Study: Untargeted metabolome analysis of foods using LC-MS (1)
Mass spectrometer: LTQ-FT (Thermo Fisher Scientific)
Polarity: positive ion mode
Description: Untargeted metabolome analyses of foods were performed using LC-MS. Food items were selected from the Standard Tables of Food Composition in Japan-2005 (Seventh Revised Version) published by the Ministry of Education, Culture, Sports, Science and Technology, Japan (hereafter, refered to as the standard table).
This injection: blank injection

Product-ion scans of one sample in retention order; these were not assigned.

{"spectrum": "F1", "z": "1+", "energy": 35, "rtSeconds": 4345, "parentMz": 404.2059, "mzs": [388.193, 355.971, 338.297, 342.243, 245.307, 210.042, 150.063, 370.112, 162.089, 154.931], "intensities": [100, 29, 14, 11, 11, 7, 6, 6, 4, 3]}

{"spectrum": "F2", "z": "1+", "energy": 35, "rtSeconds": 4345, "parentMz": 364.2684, "mzs": [346.098, 346.819, 328.704, 134.946, 148.984, 223.026, 182.860, 137.025, 205.255, 343.209], "intensities": [100, 22, 18, 17, 13, 12, 10, 9, 8, 8]}

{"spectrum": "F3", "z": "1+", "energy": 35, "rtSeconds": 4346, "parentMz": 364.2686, "mzs": [346.143, 187.068, 195.150, 133.108, 153.037, 277.013, 175.045, 159.037, 131.092, 278.327], "intensities": [100, 25, 25, 25, 20, 19, 17, 17, 14, 13]}

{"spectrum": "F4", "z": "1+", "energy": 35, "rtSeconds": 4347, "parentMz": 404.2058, "mzs": [388.010, 356.260, 338.233, 327.402, 342.172, 136.965], "intensities": [100, 24, 15, 10, 8, 5]}

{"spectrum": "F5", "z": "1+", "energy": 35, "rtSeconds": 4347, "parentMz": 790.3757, "mzs": [624.291, 641.941, 736.063, 706.114, 704.485, 374.186, 458.971], "intensities": [100, 66, 49, 45, 35, 22, 12]}

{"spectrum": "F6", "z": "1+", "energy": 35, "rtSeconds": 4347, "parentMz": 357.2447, "mzs": [341.265, 251.288, 247.308, 323.190, 310.235, 265.198, 245.184], "intensities": [100, 21, 5, 5, 5, 3, 3]}

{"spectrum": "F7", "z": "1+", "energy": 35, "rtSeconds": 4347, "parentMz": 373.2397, "mzs": [355.310, 243.044, 337.314, 279.219, 203.258, 173.137, 265.247, 229.078, 201.160, 217.152], "intensities": [100, 26, 18, 17, 14, 10, 9, 7, 7, 5]}

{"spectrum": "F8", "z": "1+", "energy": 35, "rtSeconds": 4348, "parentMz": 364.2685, "mzs": [329.158, 170.886, 201.171, 219.140, 123.115, 287.037, 315.190, 335.204, 241.248, 190.967], "intensities": [100, 61, 57, 34, 32, 31, 27, 27, 19, 19]}

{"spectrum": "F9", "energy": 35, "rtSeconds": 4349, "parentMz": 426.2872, "mzs": [408.324, 395.398, 238.983, 409.493, 391.171, 324.065, 270.130, 385.221, 381.669, 341.257], "intensities": [100, 45, 24, 23, 19, 16, 15, 11, 11, 8]}

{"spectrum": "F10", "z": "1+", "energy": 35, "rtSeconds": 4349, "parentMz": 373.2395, "mzs": [355.245, 327.379, 203.051, 279.341, 337.202, 364.152, 281.317, 333.164, 208.982, 239.263], "intensities": [100, 14, 13, 12, 10, 8, 7, 6, 5, 5]}

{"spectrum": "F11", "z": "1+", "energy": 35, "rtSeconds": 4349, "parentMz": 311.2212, "mzs": [293.301, 275.267, 168.979, 194.930, 205.101, 199.133, 173.202, 197.243, 251.282, 253.190], "intensities": [100, 14, 12, 5, 4, 4, 4, 4, 3, 3]}

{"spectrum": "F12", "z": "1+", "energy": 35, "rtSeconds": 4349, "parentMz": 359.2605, "mzs": [341.281, 251.291, 315.374, 342.086, 336.953, 183.017, 269.283, 247.154], "intensities": [100, 15, 9, 6, 5, 5, 5, 4]}

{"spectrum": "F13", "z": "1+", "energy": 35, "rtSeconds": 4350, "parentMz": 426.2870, "mzs": [408.079, 381.469, 426.292, 395.158, 355.315, 380.006, 171.100, 233.782, 343.280, 234.987], "intensities": [100, 25, 15, 15, 13, 12, 11, 10, 10, 10]}

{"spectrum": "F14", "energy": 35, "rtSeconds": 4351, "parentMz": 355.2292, "mzs": [337.256, 313.790, 338.300, 225.052], "intensities": [100, 25, 4, 4]}

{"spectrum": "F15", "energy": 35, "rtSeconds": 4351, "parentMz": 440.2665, "mzs": [422.288, 410.283, 387.040, 366.839, 259.175, 255.107, 326.297, 158.840, 261.185, 175.068], "intensities": [100, 65, 37, 36, 36, 33, 33, 32, 32, 30]}

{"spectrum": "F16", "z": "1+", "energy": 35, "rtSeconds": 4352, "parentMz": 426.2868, "mzs": [408.136, 285.996, 377.424, 372.360, 390.271, 314.107, 181.227, 205.028, 249.891, 184.948], "intensities": [100, 33, 32, 25, 25, 22, 22, 14, 14, 11]}

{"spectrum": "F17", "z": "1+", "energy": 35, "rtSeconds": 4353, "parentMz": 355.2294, "mzs": [337.166, 313.969, 331.942, 241.228, 297.312, 261.184], "intensities": [100, 29, 4, 4, 4, 3]}

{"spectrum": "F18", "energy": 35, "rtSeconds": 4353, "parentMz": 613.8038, "mzs": [595.519, 566.931, 605.022, 578.959, 553.560, 415.448, 596.399, 319.358, 473.777, 591.032], "intensities": [100, 77, 76, 48, 44, 43, 41, 36, 31, 29]}

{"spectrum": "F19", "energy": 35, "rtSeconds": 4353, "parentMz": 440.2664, "mzs": [422.171, 399.317, 386.942, 423.221, 404.878, 167.099, 279.313, 396.970, 353.308, 202.208], "intensities": [100, 47, 29, 23, 23, 20, 19, 19, 17, 16]}

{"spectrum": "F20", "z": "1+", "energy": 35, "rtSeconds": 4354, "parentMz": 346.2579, "mzs": [275.232, 305.087, 310.902, 135.073, 197.056, 252.014, 153.189, 219.193, 253.279, 159.045], "intensities": [100, 66, 51, 51, 44, 41, 33, 26, 24, 10]}

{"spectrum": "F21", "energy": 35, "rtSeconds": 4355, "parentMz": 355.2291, "mzs": [337.278, 313.945, 319.213, 243.217, 313.261], "intensities": [100, 14, 5, 4, 4]}

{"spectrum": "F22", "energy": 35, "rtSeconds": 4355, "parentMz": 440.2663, "mzs": [421.970, 404.859, 431.211, 422.983, 195.044, 134.870, 423.663, 412.253, 261.148, 184.992], "intensities": [100, 90, 50, 36, 29, 26, 23, 22, 19, 15]}

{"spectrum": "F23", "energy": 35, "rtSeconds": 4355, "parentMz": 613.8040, "mzs": [587.942, 578.739, 367.292, 309.273, 469.795, 596.381, 595.176, 493.667, 551.372, 324.975], "intensities": [100, 85, 66, 57, 56, 54, 46, 38, 35, 32]}

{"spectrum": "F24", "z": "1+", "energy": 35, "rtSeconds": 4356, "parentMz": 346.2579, "mzs": [275.334, 328.183, 293.301, 329.101, 241.059, 310.302, 253.141, 179.088, 164.883, 163.102], "intensities": [100, 87, 47, 42, 41, 31, 27, 25, 24, 19]}

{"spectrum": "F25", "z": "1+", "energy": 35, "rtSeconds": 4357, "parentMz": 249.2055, "mzs": [172.982, 231.013, 191.151, 175.122], "intensities": [100, 19, 7, 5]}

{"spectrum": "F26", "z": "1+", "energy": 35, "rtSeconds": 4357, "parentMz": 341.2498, "mzs": [323.248, 247.218, 295.272], "intensities": [100, 4, 4]}

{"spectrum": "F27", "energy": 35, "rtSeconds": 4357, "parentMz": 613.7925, "mzs": [464.273, 552.087, 595.421, 571.354, 598.828, 396.413, 194.977, 499.814, 439.395, 489.745], "intensities": [100, 89, 76, 74, 70, 53, 53, 51, 47, 43]}

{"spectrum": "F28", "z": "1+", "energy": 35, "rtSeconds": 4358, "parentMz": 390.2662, "mzs": [341.151, 355.181, 372.811, 359.108, 356.343, 319.230, 298.254, 323.394, 317.057, 278.160], "intensities": [100, 67, 60, 23, 8, 8, 7, 7, 7, 6]}

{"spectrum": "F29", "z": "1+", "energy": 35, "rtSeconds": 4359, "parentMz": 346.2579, "mzs": [275.314, 293.254, 328.162, 329.003, 241.153, 223.154, 297.133, 235.122, 168.890, 191.215], "intensities": [100, 88, 67, 59, 41, 30, 24, 19, 18, 16]}

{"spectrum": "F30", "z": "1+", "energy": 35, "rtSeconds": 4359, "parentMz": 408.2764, "mzs": [390.402, 337.258, 391.301, 362.440, 289.106, 372.416, 255.316, 183.037, 359.427, 194.890], "intensities": [100, 49, 38, 27, 21, 16, 15, 15, 14, 13]}

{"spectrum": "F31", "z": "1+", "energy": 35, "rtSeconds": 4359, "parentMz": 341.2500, "mzs": [323.356, 305.380, 120.944], "intensities": [100, 5, 3]}

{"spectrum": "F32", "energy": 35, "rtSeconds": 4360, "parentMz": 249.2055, "mzs": [172.986, 114.917, 230.992, 117.019, 174.999, 133.014], "intensities": [100, 29, 16, 11, 9, 7]}

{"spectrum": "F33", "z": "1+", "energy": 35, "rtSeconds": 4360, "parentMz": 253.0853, "mzs": [151.043, 235.239, 225.187, 179.069, 217.241, 238.224, 211.154, 140.987, 177.133, 151.833], "intensities": [100, 77, 28, 17, 14, 12, 10, 9, 8, 7]}

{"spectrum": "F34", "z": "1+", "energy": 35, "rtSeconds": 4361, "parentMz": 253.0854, "mzs": [151.052, 235.172, 225.173, 238.153, 151.959, 177.079, 167.133, 210.955, 195.161, 185.227], "intensities": [100, 65, 24, 23, 13, 13, 12, 11, 9, 7]}

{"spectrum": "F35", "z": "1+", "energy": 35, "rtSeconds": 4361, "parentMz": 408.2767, "mzs": [390.338, 391.181, 323.297, 289.345, 373.325, 359.012, 283.089, 314.158, 344.833, 341.136], "intensities": [100, 40, 26, 24, 22, 18, 15, 13, 11, 11]}

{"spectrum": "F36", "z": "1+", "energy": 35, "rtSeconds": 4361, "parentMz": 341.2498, "mzs": [323.309, 313.149, 191.026, 172.878], "intensities": [100, 3, 3, 3]}

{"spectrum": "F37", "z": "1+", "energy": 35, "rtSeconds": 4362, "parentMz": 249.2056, "mzs": [172.878, 116.918, 230.846, 174.922], "intensities": [100, 24, 10, 4]}

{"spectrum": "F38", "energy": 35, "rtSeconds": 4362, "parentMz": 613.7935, "mzs": [606.940, 463.106, 286.019, 480.212, 509.497, 264.826, 539.300, 595.415, 341.374], "intensities": [100, 86, 65, 54, 53, 42, 37, 16, 12]}

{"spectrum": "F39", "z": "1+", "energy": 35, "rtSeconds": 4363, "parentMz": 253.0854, "mzs": [151.047, 235.199, 225.204, 238.171, 197.158, 217.234, 155.073, 128.925, 185.240, 176.883], "intensities": [100, 37, 24, 10, 10, 7, 5, 5, 5, 4]}

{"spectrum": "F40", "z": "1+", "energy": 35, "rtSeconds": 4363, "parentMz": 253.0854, "mzs": [151.020, 239.129, 152.026, 235.157, 198.025, 236.117, 128.979, 238.233, 167.140, 153.011], "intensities": [100, 28, 23, 17, 15, 14, 13, 10, 10, 9]}

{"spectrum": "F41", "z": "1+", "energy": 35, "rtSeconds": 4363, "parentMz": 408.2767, "mzs": [390.343, 341.404, 372.733, 323.345, 337.339, 355.047, 201.061, 379.324, 173.048, 328.179], "intensities": [100, 40, 39, 30, 28, 24, 23, 20, 19, 18]}

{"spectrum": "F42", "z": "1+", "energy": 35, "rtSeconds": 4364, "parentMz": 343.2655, "mzs": [325.310, 307.221], "intensities": [100, 4]}

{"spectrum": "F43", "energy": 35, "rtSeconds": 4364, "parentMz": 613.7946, "mzs": [595.470, 191.147, 577.347, 596.634, 441.144, 567.314, 454.972, 572.374, 478.485, 533.402], "intensities": [100, 84, 40, 31, 28, 25, 21, 21, 21, 21]}

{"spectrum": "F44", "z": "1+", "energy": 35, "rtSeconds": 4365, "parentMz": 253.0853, "mzs": [150.953, 152.062, 239.197, 238.143, 226.098, 183.113, 167.916, 236.064, 196.834, 128.838], "intensities": [100, 46, 24, 18, 18, 15, 13, 13, 12, 8]}

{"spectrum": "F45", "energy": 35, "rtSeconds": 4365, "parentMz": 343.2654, "mzs": [325.238, 307.230, 301.911], "intensities": [100, 5, 5]}

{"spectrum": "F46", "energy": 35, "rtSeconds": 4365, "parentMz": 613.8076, "mzs": [568.162, 595.478, 501.361, 605.131, 597.324, 555.310, 558.874, 578.485, 577.137, 284.013], "intensities": [100, 100, 45, 33, 28, 25, 24, 20, 18, 17]}

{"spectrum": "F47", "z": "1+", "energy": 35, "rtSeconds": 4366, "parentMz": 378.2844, "mzs": [360.131, 361.113, 342.886, 288.894, 137.010, 337.203, 334.387, 211.147, 147.090, 291.708], "intensities": [100, 89, 87, 40, 30, 29, 27, 24, 23, 23]}

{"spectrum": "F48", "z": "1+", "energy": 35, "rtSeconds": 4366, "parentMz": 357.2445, "mzs": [339.355, 245.149, 215.084, 316.057, 307.268, 263.105], "intensities": [100, 10, 7, 4, 4, 3]}

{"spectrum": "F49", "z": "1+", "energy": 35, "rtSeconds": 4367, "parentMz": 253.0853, "mzs": [152.004, 151.091, 226.199, 186.176, 236.155, 152.991, 211.005, 165.205, 171.030, 154.993], "intensities": [100, 84, 22, 21, 13, 11, 9, 8, 7, 6]}

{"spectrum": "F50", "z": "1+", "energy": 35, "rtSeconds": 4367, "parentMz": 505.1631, "mzs": [487.398, 253.230, 461.381, 469.148, 182.895, 285.240, 470.213], "intensities": [100, 30, 12, 7, 6, 3, 3]}

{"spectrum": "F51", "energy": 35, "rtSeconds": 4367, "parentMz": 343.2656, "mzs": [325.297, 307.163], "intensities": [100, 4]}

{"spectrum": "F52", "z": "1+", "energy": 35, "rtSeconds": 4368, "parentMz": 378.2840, "mzs": [360.222, 361.144, 343.068, 133.035, 264.118, 181.009, 326.162, 144.999, 342.231, 182.877], "intensities": [100, 69, 61, 34, 21, 19, 18, 15, 15, 14]}

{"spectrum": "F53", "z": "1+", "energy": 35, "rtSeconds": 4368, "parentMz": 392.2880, "mzs": [279.945, 148.969, 278.904, 343.199, 166.982, 374.899, 361.245, 283.305, 168.185, 150.066], "intensities": [100, 87, 50, 42, 30, 26, 16, 13, 12, 12]}

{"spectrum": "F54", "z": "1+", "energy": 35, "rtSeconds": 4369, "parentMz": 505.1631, "mzs": [253.206, 487.462, 486.042, 486.748, 280.199, 470.363, 420.657, 311.201, 476.296, 335.287], "intensities": [100, 10, 8, 7, 5, 4, 4, 4, 3, 3]}

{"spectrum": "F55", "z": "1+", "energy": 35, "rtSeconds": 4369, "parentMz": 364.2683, "mzs": [346.169, 169.044, 329.035, 277.142, 145.120, 283.055, 111.039, 209.227, 280.069, 314.090], "intensities": [100, 18, 18, 17, 13, 12, 10, 10, 9, 9]}

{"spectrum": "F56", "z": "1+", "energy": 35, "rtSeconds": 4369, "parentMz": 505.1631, "mzs": [253.260, 254.303, 329.349, 421.005, 403.360, 495.834, 470.285, 487.544, 164.801, 313.811], "intensities": [100, 88, 83, 59, 53, 38, 37, 34, 33, 30]}

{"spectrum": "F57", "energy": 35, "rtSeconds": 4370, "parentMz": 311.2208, "mzs": [293.232, 275.303, 252.846, 238.982], "intensities": [100, 15, 4, 3]}

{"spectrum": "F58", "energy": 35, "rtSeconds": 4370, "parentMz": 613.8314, "mzs": [595.471, 605.625, 578.609, 517.094, 596.662, 397.856, 568.533, 486.067, 267.202, 567.915], "intensities": [100, 47, 47, 41, 38, 33, 32, 27, 14, 13]}

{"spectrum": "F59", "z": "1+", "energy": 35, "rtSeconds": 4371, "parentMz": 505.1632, "mzs": [253.139, 486.977, 460.164], "intensities": [100, 14, 8]}

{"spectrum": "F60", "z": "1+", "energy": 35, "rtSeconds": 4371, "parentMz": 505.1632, "mzs": [254.129, 253.143, 487.708, 359.254, 404.272, 442.947, 489.326, 460.081, 375.185, 440.412], "intensities": [100, 43, 31, 14, 14, 9, 6, 5, 4, 4]}

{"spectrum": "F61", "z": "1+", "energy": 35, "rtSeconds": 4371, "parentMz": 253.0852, "mzs": [150.995, 152.004, 237.170, 239.118, 240.150, 153.042, 130.097, 198.047, 168.115, 187.124], "intensities": [100, 96, 35, 34, 34, 27, 24, 18, 18, 14]}

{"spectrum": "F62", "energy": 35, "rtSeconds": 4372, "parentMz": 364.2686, "mzs": [346.202, 328.967, 148.939, 135.067, 144.931, 137.082, 315.377, 207.082, 355.205, 261.107], "intensities": [100, 33, 27, 27, 25, 20, 18, 16, 15, 14]}

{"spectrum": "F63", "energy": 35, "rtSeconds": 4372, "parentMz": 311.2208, "mzs": [293.260, 275.208, 253.000, 169.018, 235.180, 182.929], "intensities": [100, 15, 6, 4, 3, 3]}

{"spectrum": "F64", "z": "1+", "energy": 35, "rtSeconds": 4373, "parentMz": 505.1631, "mzs": [253.169, 254.175, 498.236, 464.751, 483.521, 421.258, 441.289, 496.940, 435.332, 409.221], "intensities": [100, 28, 16, 16, 10, 10, 10, 8, 7, 7]}

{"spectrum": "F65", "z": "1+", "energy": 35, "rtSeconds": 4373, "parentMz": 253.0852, "mzs": [151.928, 151.012, 153.114, 237.081, 240.176, 226.113, 182.901, 139.077, 130.088, 239.079], "intensities": [100, 55, 47, 37, 36, 21, 15, 13, 12, 10]}

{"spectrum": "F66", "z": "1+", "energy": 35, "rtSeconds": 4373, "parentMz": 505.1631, "mzs": [254.110, 489.255, 253.066, 366.347, 475.264, 448.416, 429.656, 497.749, 435.498, 461.165], "intensities": [100, 66, 62, 40, 36, 33, 29, 28, 22, 21]}

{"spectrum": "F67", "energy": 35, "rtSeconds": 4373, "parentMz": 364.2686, "mzs": [346.249, 151.052, 347.322, 313.115, 290.037, 237.905, 199.104, 209.267, 159.127, 126.891], "intensities": [100, 22, 20, 15, 15, 14, 14, 14, 14, 13]}

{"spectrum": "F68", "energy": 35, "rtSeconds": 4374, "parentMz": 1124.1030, "mzs": [1028.700, 879.267, 877.722], "intensities": [100, 57, 24]}

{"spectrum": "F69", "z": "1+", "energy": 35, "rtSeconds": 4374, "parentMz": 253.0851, "mzs": [151.960, 150.930, 239.107, 152.959, 226.092, 130.093, 240.044, 198.056, 129.023, 237.239], "intensities": [100, 92, 39, 29, 19, 12, 10, 9, 8, 8]}

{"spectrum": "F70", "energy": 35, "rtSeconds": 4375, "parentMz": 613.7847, "mzs": [595.060, 596.160, 488.287, 361.069, 255.067, 567.348, 577.129, 424.726, 343.683, 547.279], "intensities": [100, 96, 94, 79, 62, 51, 44, 42, 42, 37]}

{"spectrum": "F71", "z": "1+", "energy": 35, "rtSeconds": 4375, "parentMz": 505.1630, "mzs": [489.195, 488.181, 255.239, 462.440, 254.115, 253.073, 495.055, 483.736, 373.378, 355.117], "intensities": [100, 87, 76, 65, 52, 42, 39, 36, 35, 35]}

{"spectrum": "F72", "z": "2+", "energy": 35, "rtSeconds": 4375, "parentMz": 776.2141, "mzs": [524.265, 691.108, 404.383, 719.897, 588.454, 758.708, 872.540, 795.194, 710.563, 641.456], "intensities": [100, 65, 56, 52, 45, 42, 35, 28, 18, 17]}

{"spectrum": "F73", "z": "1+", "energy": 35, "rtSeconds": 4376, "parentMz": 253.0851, "mzs": [150.963, 238.150, 128.972, 225.119, 185.089, 151.889, 179.180, 251.177, 102.949], "intensities": [100, 20, 12, 12, 10, 6, 6, 4, 3]}

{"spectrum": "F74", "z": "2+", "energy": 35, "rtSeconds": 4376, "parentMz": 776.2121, "mzs": [499.834, 759.113, 778.159, 651.301, 732.792, 381.255, 709.337, 712.305, 757.057, 715.184], "intensities": [100, 88, 65, 64, 61, 53, 48, 42, 39, 36]}

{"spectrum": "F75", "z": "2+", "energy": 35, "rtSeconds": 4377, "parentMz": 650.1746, "mzs": [524.162], "intensities": [100]}

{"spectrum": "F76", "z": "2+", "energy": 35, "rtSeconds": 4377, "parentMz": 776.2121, "mzs": [767.591, 596.206, 649.437, 741.142, 522.040, 381.118, 759.596, 242.904, 748.569, 1472.891], "intensities": [100, 96, 83, 78, 78, 75, 72, 63, 42, 30]}

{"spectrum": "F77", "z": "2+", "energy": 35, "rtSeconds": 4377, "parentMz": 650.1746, "mzs": [524.190], "intensities": [100]}

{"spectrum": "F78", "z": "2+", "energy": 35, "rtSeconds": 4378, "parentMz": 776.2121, "mzs": [932.618, 759.110, 757.113, 771.932, 754.591, 463.338, 778.217, 1376.287, 641.963, 539.505], "intensities": [100, 90, 89, 81, 52, 48, 38, 34, 24, 22]}

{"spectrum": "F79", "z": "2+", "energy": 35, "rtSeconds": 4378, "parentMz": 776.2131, "mzs": [686.446, 649.828, 758.733, 757.546, 361.119, 523.990, 555.691, 813.382, 792.742, 380.321], "intensities": [100, 90, 82, 76, 75, 67, 60, 58, 57, 54]}

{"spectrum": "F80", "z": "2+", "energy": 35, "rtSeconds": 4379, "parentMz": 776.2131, "mzs": [758.416, 525.132, 763.696, 778.085, 1265.731, 533.226, 461.267, 731.574, 551.432, 578.151], "intensities": [100, 92, 88, 60, 47, 44, 34, 28, 27, 25]}

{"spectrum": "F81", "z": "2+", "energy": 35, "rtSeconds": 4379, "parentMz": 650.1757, "mzs": [524.117, 524.769], "intensities": [100, 17]}

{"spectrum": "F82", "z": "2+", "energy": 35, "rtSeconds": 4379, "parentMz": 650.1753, "mzs": [524.082, 398.080], "intensities": [100, 5]}

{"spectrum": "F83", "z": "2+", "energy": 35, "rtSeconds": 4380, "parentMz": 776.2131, "mzs": [731.945, 525.004, 759.433, 787.162, 506.372, 507.150, 539.304, 661.075, 317.105, 758.801], "intensities": [100, 87, 78, 53, 46, 40, 34, 29, 21, 19]}

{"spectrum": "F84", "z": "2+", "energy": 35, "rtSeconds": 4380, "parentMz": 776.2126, "mzs": [759.528, 649.915, 758.803, 507.001, 693.283, 733.135, 761.386, 660.955, 666.325, 662.779], "intensities": [100, 72, 62, 51, 41, 34, 33, 30, 24, 23]}

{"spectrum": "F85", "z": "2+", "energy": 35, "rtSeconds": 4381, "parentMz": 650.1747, "mzs": [524.038, 398.095], "intensities": [100, 5]}

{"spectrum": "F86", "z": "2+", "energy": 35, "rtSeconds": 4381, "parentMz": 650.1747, "mzs": [524.231, 398.027], "intensities": [100, 3]}

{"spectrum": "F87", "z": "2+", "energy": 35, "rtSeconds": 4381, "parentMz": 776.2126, "mzs": [539.343, 323.256, 676.204, 1418.976, 1477.289], "intensities": [100, 64, 26, 22, 22]}

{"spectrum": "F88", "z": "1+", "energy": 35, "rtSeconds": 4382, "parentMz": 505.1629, "mzs": [254.238, 255.151, 253.232, 378.261, 437.255, 448.519, 383.173, 379.311, 444.931, 407.696], "intensities": [100, 64, 41, 9, 8, 8, 8, 7, 6, 6]}

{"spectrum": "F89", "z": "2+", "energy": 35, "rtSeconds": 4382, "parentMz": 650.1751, "mzs": [524.540, 525.274], "intensities": [100, 7]}

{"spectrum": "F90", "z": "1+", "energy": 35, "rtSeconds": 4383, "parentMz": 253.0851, "mzs": [150.942, 238.108, 225.235, 129.084, 152.065, 251.279, 239.091, 103.026, 190.156], "intensities": [100, 15, 11, 9, 6, 4, 4, 4, 3]}

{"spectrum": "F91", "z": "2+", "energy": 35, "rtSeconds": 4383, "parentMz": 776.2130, "mzs": [758.815, 524.923, 760.055, 507.181, 562.247, 309.065, 713.535, 655.440, 513.692, 763.381], "intensities": [100, 89, 45, 28, 27, 23, 22, 20, 16, 16]}

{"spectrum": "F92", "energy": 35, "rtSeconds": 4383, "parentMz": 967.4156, "mzs": [840.350, 415.956, 651.148, 949.804, 604.752, 757.367], "intensities": [100, 74, 68, 24, 14, 7]}

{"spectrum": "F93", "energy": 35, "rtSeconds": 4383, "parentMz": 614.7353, "mzs": [596.084, 362.307, 361.198, 363.067, 591.214, 344.202, 597.179, 568.166, 487.997, 253.014], "intensities": [100, 83, 82, 76, 51, 46, 31, 30, 28, 25]}

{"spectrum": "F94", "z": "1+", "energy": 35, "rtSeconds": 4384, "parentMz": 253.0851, "mzs": [150.998, 238.194, 152.061, 239.211, 128.990, 178.823, 225.126, 141.151], "intensities": [100, 24, 13, 13, 12, 7, 7, 5]}

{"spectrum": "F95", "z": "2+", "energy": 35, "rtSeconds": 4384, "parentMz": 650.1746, "mzs": [524.546], "intensities": [100]}

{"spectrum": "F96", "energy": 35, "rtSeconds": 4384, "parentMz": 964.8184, "mzs": [838.657, 711.220, 569.280, 713.205], "intensities": [100, 27, 13, 9]}

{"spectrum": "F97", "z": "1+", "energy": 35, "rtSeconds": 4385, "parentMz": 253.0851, "mzs": [151.074, 238.164, 128.999, 225.163, 197.095, 152.048, 123.048, 143.848, 211.065], "intensities": [100, 19, 15, 11, 8, 7, 7, 4, 4]}

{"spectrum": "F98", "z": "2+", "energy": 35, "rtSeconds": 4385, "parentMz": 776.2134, "mzs": [759.925, 758.851, 506.812, 651.231, 525.696, 524.814, 460.941, 616.426, 754.041, 508.035], "intensities": [100, 79, 76, 75, 66, 58, 49, 48, 26, 23]}

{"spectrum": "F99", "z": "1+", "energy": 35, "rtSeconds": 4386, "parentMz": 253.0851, "mzs": [150.980, 129.063, 238.099, 225.178, 122.970, 185.094, 238.919, 197.158, 151.991, 153.922], "intensities": [100, 23, 23, 14, 12, 9, 8, 7, 5, 5]}

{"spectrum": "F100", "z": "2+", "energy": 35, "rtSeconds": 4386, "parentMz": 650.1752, "mzs": [524.491], "intensities": [100]}
